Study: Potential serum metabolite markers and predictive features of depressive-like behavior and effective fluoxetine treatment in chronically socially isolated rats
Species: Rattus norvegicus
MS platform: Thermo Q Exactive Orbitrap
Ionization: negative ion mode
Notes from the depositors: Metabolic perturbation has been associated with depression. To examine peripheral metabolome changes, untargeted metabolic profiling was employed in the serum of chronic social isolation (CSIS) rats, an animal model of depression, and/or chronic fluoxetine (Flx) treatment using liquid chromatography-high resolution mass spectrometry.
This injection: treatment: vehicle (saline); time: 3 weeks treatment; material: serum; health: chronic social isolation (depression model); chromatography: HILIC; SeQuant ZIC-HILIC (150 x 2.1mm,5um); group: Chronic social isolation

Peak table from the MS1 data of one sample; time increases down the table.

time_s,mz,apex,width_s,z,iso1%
19,94.9258,7.6e4,22,-,-
19,61.9901,1.2e4,21,-,-
23,89.0228,4.3e4,32,-,-
26,221.9032,1.5e4,46,-,-
26,89.0022,8.8e3,32,-,-
33,138.0320,3.4e4,25,-,-
33,108.9033,9.4e3,39,-,-
51,477.3239,8.9e4,27,-,-
55,397.2256,5.3e5,17,-,-
58,162.9834,3.0e5,17,-,-
58,79.9566,2.6e5,17,-,-
58,283.1549,2.5e5,10,-,-
58,475.3075,2.3e5,20,-,-
58,261.1130,1.9e5,17,-,-
58,183.1033,1.2e5,20,-,-
58,213.1503,1.0e5,31,-,-
58,365.2343,8.8e4,20,-,-
58,207.1030,6.7e4,20,-,-
58,155.0725,6.7e4,24,-,-
58,277.1444,6.4e4,20,-,-
58,250.1450,5.7e4,17,-,-
58,61.9864,3.7e4,24,-,-
58,157.8729,2.1e4,34,-,-
61,66.0097,3.9e5,10,-,-
61,86.0001,3.8e5,10,-,-
61,137.0983,3.5e5,13,-,-
61,231.9319,3.2e5,13,-,-
61,121.0308,2.9e5,13,-,-
61,201.0567,2.9e5,17,-,-
61,499.2927,2.6e5,13,-,-
61,158.0832,2.5e5,17,-,-
61,179.0657,2.1e5,10,-,-
61,169.0879,1.9e5,17,-,-
61,393.2292,1.7e5,20,-,-
61,109.0672,1.3e5,27,-,-
61,171.1036,1.3e5,17,-,-
61,195.1033,1.3e5,17,-,-
61,130.0885,1.3e5,27,-,-
61,141.0934,1.3e5,10,-,-
61,167.0722,1.3e5,10,-,-
61,237.1140,1.2e5,27,-,-
61,128.0366,1.1e5,17,-,-
61,140.0365,9.8e4,20,-,-
61,161.0241,9.4e4,10,-,-
61,167.1087,8.3e4,20,-,-
61,253.1446,8.3e4,17,-,-
61,194.0829,7.5e4,20,-,-
61,231.0882,6.7e4,17,-,-
61,287.2226,6.4e4,17,-,-
61,198.0238,6.2e4,20,-,-
61,293.1408,5.9e4,24,-,-
61,193.0875,5.8e4,17,-,-
61,389.1945,5.6e4,13,-,-
61,178.8813,4.8e4,38,-,-
64,160.8430,4.5e5,13,-,-
64,162.8401,4.4e5,13,-,-
64,885.5504,4.3e5,10,1,50
64,291.0662,4.3e5,17,-,-
64,126.9372,4.1e5,13,-,-
64,118.9054,3.2e5,17,-,-
64,116.9085,3.2e5,17,-,-
64,92.0352,3.0e5,17,-,-
64,103.0412,2.8e5,17,-,-
64,128.9343,2.4e5,17,-,-
64,96.0100,2.1e5,20,-,-
64,135.9721,1.6e5,10,-,-
64,201.8027,1.5e5,17,-,-
64,75.0089,1.4e5,20,-,-
64,115.9221,1.4e5,13,-,-
64,136.8928,1.2e5,27,-,-
64,120.9025,9.3e4,17,-,-
64,858.5220,7.0e4,10,-,-
68,146.9671,1.3e5,17,-,-
68,166.0155,7.8e4,20,-,-
68,420.0986,5.5e4,14,-,-
68,254.0802,5.0e4,14,-,-
68,119.9483,4.7e4,14,-,-
68,356.1714,4.4e4,27,-,-
68,422.0954,3.8e4,10,-,-
68,430.1271,3.5e4,17,-,-
68,204.1246,2.8e4,14,-,-
68,161.9146,1.6e4,17,-,-
68,133.9930,1.4e4,17,-,-
71,138.0208,3.2e5,14,-,-
71,281.0987,6.6e4,17,-,-
71,374.2183,4.3e4,20,-,-
71,219.1072,3.2e4,24,-,-
75,157.0879,4.5e5,10,-,-
75,371.1992,2.7e5,10,1,22
75,201.0566,2.5e5,14,-,-
75,185.0827,2.0e5,17,-,-
75,359.2228,1.8e5,10,-,-
75,172.0414,7.0e4,17,-,-
75,261.0438,5.3e4,14,-,-
75,208.0656,2.2e4,14,-,-
75,177.0930,1.3e4,17,-,-
75,109.0421,1.3e4,14,-,-
78,229.1448,5.0e5,10,-,-
78,181.0879,4.0e5,10,-,-
78,195.0305,4.0e5,10,-,-
78,171.0672,2.2e5,17,-,-
78,179.0723,1.8e5,10,-,-
78,215.1295,1.5e5,10,-,-
78,227.1294,1.3e5,14,-,-
78,137.0983,7.2e4,10,-,-
78,253.1447,6.6e4,10,-,-
78,140.9875,2.6e4,21,-,-
78,118.0173,2.0e4,17,-,-
78,141.9249,1.8e4,17,-,-
82,143.0726,4.6e5,10,-,-
82,432.2237,2.8e5,21,-,-
82,223.0982,2.7e5,14,-,-
82,225.1138,2.7e5,14,-,-
82,414.2133,2.3e5,10,-,-
82,153.0568,2.0e5,14,-,-
82,437.2907,1.9e5,10,-,-
82,299.2590,1.8e5,14,-,-
82,145.0882,1.7e5,14,-,-
82,125.9301,1.7e5,27,-,-
82,199.0983,1.6e5,10,-,-
82,227.0931,1.5e5,10,-,-
82,281.0124,1.5e5,17,-,-
82,430.2082,1.3e5,14,-,-
82,233.0128,1.3e5,14,-,-
82,353.2333,1.3e5,17,-,-
82,183.1033,1.1e5,21,-,-
82,122.0262,1.1e5,14,-,-
82,169.0880,1.0e5,14,-,-
82,327.2177,8.7e4,10,-,-
82,125.0985,7.2e4,10,-,-
82,213.1139,7.1e4,14,-,-
82,253.1083,7.0e4,14,-,-
82,269.1395,5.7e4,14,-,-
82,239.1292,4.7e4,14,-,-
82,377.2336,4.6e4,14,-,-
82,251.1290,4.6e4,14,-,-
82,195.1034,4.3e4,17,-,-
82,393.2286,3.7e4,14,-,-
82,389.2101,2.9e4,14,-,-
82,82.0302,2.3e4,14,-,-
85,83.0255,3.4e5,16,-,-
85,369.2284,3.2e5,23,-,-
85,367.2127,3.1e5,13,1,21
85,163.0412,2.7e5,26,-,-
85,375.2177,1.2e5,10,-,-
85,243.1238,7.7e4,10,-,-
85,215.0931,6.9e4,20,-,-
85,235.0286,6.3e4,14,-,-
85,241.1448,6.1e4,10,-,-
85,403.1888,6.0e4,10,-,-
85,257.1397,5.5e4,10,-,-
85,204.0305,4.9e4,14,-,-
85,349.2021,4.8e4,14,-,-
85,297.1705,4.7e4,10,-,-
85,255.1242,4.7e4,10,-,-
85,267.1241,3.4e4,14,-,-
85,365.1968,3.1e4,14,-,-
85,281.1392,2.8e4,10,-,-
85,383.2080,2.4e4,14,-,-
85,169.0516,2.2e4,14,-,-
88,143.0360,1.6e5,20,-,-
88,241.1084,1.1e5,16,-,-
92,91.0043,3.7e5,59,-,-
92,121.0308,3.7e5,13,-,-
92,279.0441,1.8e5,16,-,-
92,257.0128,1.1e5,20,-,-
95,135.0312,5.1e5,10,-,-
95,156.0677,3.3e5,13,-,-
95,120.9025,3.3e5,16,-,-
95,186.0462,3.2e5,13,-,-
95,79.9552,2.2e5,13,-,-
95,157.0516,1.9e5,20,-,-
95,217.0722,1.9e5,16,-,-
95,195.8115,1.9e5,13,-,-
95,160.8980,1.5e5,23,-,-
95,72.9932,1.4e5,13,-,-
95,162.8951,1.0e5,20,-,-
98,89.0184,3.0e5,16,-,-
98,89.0314,3.0e5,26,-,-
98,128.9343,2.8e5,29,-,-
98,89.0173,2.5e5,10,-,-
101,126.9371,3.7e5,36,-,-
101,245.0488,3.7e5,13,-,-
101,134.8959,2.9e5,33,-,-
101,230.1035,2.5e5,20,-,-
101,85.0299,1.2e5,29,-,-
105,160.0624,3.8e5,10,-,-
105,89.0032,3.6e5,26,-,-
105,147.0132,1.4e5,10,-,-
105,75.0089,1.3e5,26,-,-
105,267.1084,6.0e4,10,-,-
105,291.0905,5.4e4,10,-,-
108,329.0698,4.9e5,13,-,-
108,337.0385,4.0e5,10,-,-
108,324.0004,3.1e5,26,-,-
108,92.0351,2.9e5,88,-,-
108,100.9345,1.6e5,43,-,-
108,101.0254,1.1e5,10,-,-
108,89.0420,5.2e4,20,-,-
111,389.0911,4.2e5,10,-,-
111,247.0281,2.1e5,26,-,-
111,221.0127,1.3e5,23,-,-
111,216.0879,7.1e4,13,-,-
114,89.0212,3.0e5,19,-,-
114,230.0130,2.7e5,13,-,-
114,279.0001,2.5e5,16,-,-
114,161.0466,2.5e5,13,-,-
114,188.0030,2.0e5,13,-,-
114,73.0293,1.9e5,13,-,-
114,264.9656,7.2e4,10,-,-
118,207.0126,2.2e5,10,-,-
118,231.0334,1.5e5,19,-,-
118,177.0234,1.3e5,13,-,-
118,191.0027,1.2e5,10,-,-
118,289.0383,9.9e4,16,-,-
118,273.0437,9.0e4,10,-,-
118,192.9817,8.7e4,20,-,-
118,293.0156,8.1e4,13,-,-
118,429.1945,6.2e4,20,-,-
118,275.0231,5.7e4,13,-,-
118,276.0180,5.6e4,20,-,-
118,263.0229,4.9e4,16,-,-
118,127.0161,3.1e4,36,-,-
121,243.0332,1.9e5,16,-,-
121,152.9873,1.7e5,13,-,-
121,373.1319,1.4e5,23,-,-
121,99.0097,1.3e5,13,-,-
121,274.0390,1.1e5,13,-,-
121,116.9862,6.4e4,10,-,-
121,353.0335,5.6e4,16,-,-
124,257.0280,3.0e5,13,-,-
124,216.9449,2.0e5,13,-,-
124,75.0089,1.7e5,23,-,-
124,75.0339,8.9e4,13,-,-
124,172.9554,8.7e4,13,-,-
124,201.9975,8.5e4,16,-,-
124,236.0964,7.9e4,13,-,-
124,886.5535,4.0e4,36,-,-
124,173.0826,3.8e4,32,-,-
124,278.9235,2.9e4,23,-,-
124,255.0877,1.1e4,46,-,-
127,116.0730,2.8e4,39,-,-
127,343.0853,1.9e4,16,-,-
131,250.0721,3.3e5,10,-,-
131,153.0203,2.2e5,13,-,-
131,231.0876,1.3e5,23,-,-
131,653.3016,6.6e4,13,-,-
131,173.0270,5.3e4,20,-,-
131,187.0619,3.7e4,23,-,-
131,304.0495,3.3e4,13,-,-
131,89.0420,2.7e4,49,-,-
131,280.9204,2.7e4,32,-,-
131,187.0982,1.8e4,13,-,-
134,190.0365,2.6e5,10,-,-
134,74.0249,2.1e5,13,-,-
134,89.0480,1.3e5,23,-,-
134,258.0442,1.0e5,13,-,-
134,96.0100,9.3e4,95,-,-
134,117.0398,7.1e4,16,-,-
134,146.9671,3.0e4,36,-,-
134,107.0515,2.1e4,20,-,-
137,96.9611,2.2e5,10,-,-
137,171.0131,1.8e5,10,-,-
137,174.0779,4.6e4,16,-,-
140,279.0721,1.8e5,16,-,-
140,99.0461,1.2e5,13,-,-
140,144.0313,9.9e4,13,-,-
140,248.0234,7.7e4,13,-,-
140,248.0599,6.6e4,13,-,-
140,199.8057,4.9e4,30,-,-
140,258.0616,4.2e4,13,-,-
140,160.8430,4.0e4,33,-,-
140,206.9973,3.4e4,23,-,-
140,162.0241,3.3e4,20,-,-
140,415.1794,1.9e4,23,-,-
144,75.0090,5.4e5,20,-,-
144,91.0043,3.2e5,20,-,-
144,134.8959,2.9e5,16,-,-
144,119.0515,2.0e5,10,-,-
144,276.0181,1.6e5,10,-,-
144,216.0565,1.5e5,10,-,-
144,89.0477,1.3e5,49,-,-
144,89.0339,1.2e5,33,-,-
144,204.0881,9.8e4,20,-,-
144,229.1195,9.6e4,10,-,-
144,134.0387,9.5e4,10,-,-
144,291.0178,9.5e4,16,-,-
144,101.0255,8.9e4,13,-,-
144,209.0672,8.4e4,16,-,-
144,217.0273,7.8e4,10,-,-
144,190.0517,5.1e4,20,-,-
144,218.1038,4.3e4,16,-,-
144,138.0320,4.2e4,49,-,-
144,157.0127,3.7e4,23,-,-
144,141.0206,3.1e4,23,-,-
144,311.0339,2.5e4,13,-,-
144,179.0392,2.0e4,17,-,-
144,115.0221,1.9e4,20,-,-
144,385.1505,1.9e4,30,-,-
144,230.0214,1.7e4,30,-,-
144,68.9957,9.4e3,23,-,-
147,251.0595,4.9e5,13,1,12
147,238.9692,3.3e5,13,-,-
147,311.0230,2.5e5,13,-,-
147,215.1043,1.8e5,13,-,-
147,259.1297,1.2e5,10,-,-
147,349.0021,8.9e4,13,-,-
147,89.0353,7.1e4,16,-,-
147,491.2286,5.3e4,13,-,-
147,239.0598,4.6e4,13,-,-
147,220.9765,3.9e4,23,-,-
150,146.0470,4.8e5,13,-,-
150,249.0074,1.8e5,13,-,-
150,108.0468,1.5e5,13,-,-
150,116.0519,1.4e5,17,-,-
150,202.0728,1.4e5,13,-,-
150,363.0755,1.3e5,13,-,-
150,253.0177,1.2e5,13,-,-
150,247.0281,1.2e5,13,-,-
150,89.0030,1.1e5,59,-,-
150,169.0185,6.8e4,10,-,-
150,258.0080,5.8e4,13,-,-
150,190.9662,5.2e4,23,-,-
150,399.0849,3.0e4,13,-,-
150,261.0071,2.0e4,17,-,-
150,209.0130,1.9e4,13,-,-
154,187.0427,2.2e5,23,1,11
154,102.0207,1.9e5,17,-,-
154,633.4373,1.1e5,13,1,33
154,197.8086,1.1e5,33,-,-
154,136.8928,1.1e5,30,-,-
154,698.4496,6.1e4,13,-,-
154,98.0257,5.1e4,27,-,-
154,135.8959,4.5e4,30,-,-
154,223.0576,4.1e4,20,-,-
154,397.0233,3.9e4,17,-,-
154,157.8729,3.9e4,13,-,-
154,262.9864,3.6e4,13,-,-
154,200.0935,3.5e4,17,-,-
154,148.9924,3.0e4,17,-,-
154,243.0987,2.1e4,17,-,-
154,493.2441,2.1e4,17,-,-
154,132.9014,1.8e4,17,-,-
157,210.0235,3.4e5,13,-,-
157,218.0132,1.8e5,13,-,-
157,670.4177,1.6e5,17,1,60
157,229.0178,1.4e5,20,-,-
157,111.0214,7.4e4,23,-,-
157,356.1538,4.9e4,13,-,-
160,317.0989,2.9e5,13,-,-
160,605.4061,2.6e5,17,1,41
160,290.0629,2.3e5,13,-,-
160,265.0410,1.8e5,13,-,-
160,204.0882,1.0e5,17,-,-
160,345.1020,8.0e4,17,-,-
160,67.4935,6.5e4,13,-,-
160,184.0622,4.6e4,23,-,-
160,645.3951,4.4e4,17,1,40
160,153.0567,3.2e4,13,-,-
160,395.0079,1.9e4,23,-,-
164,142.0520,4.7e5,20,-,-
164,256.0651,4.3e5,17,1,11
164,785.3797,4.2e5,13,-,-
164,145.0630,2.6e5,10,-,-
164,446.1223,1.9e5,10,-,-
164,203.9977,1.3e5,13,-,-
164,448.1190,5.6e4,13,-,-
164,125.0256,5.2e4,16,-,-
164,160.0084,3.5e4,17,-,-
164,198.0778,3.4e4,13,-,-
164,389.2183,2.7e4,13,-,-
164,134.0008,2.0e4,52,-,-
164,275.1135,1.9e4,33,-,-
167,577.3746,4.4e5,13,1,37
167,137.0368,3.9e5,13,-,-
167,189.0583,3.6e5,13,-,-
167,252.0879,3.5e5,10,-,-
167,145.0518,1.7e5,13,-,-
167,168.0675,1.4e5,16,-,-
167,614.3549,1.3e5,13,-,-
167,177.0413,1.2e5,13,-,-
167,233.1033,1.1e5,16,-,-
167,436.0934,1.1e5,13,-,-
167,271.1300,1.1e5,13,-,-
167,178.0518,9.9e4,46,-,-
167,165.0235,9.6e4,16,-,-
167,260.0233,9.6e4,13,-,-
167,124.0780,9.1e4,16,-,-
167,105.0205,8.0e4,13,-,-
167,262.0026,7.0e4,13,-,-
167,159.0308,5.9e4,13,-,-
167,203.0570,5.8e4,26,-,-
167,306.9952,5.7e4,13,-,-
167,334.1332,5.7e4,16,-,-
167,321.0108,5.1e4,13,-,-
167,276.0546,4.7e4,13,-,-
167,309.1013,4.5e4,20,-,-
167,172.9921,4.1e4,43,-,-
167,303.0179,3.9e4,13,-,-
167,135.0311,3.7e4,46,-,-
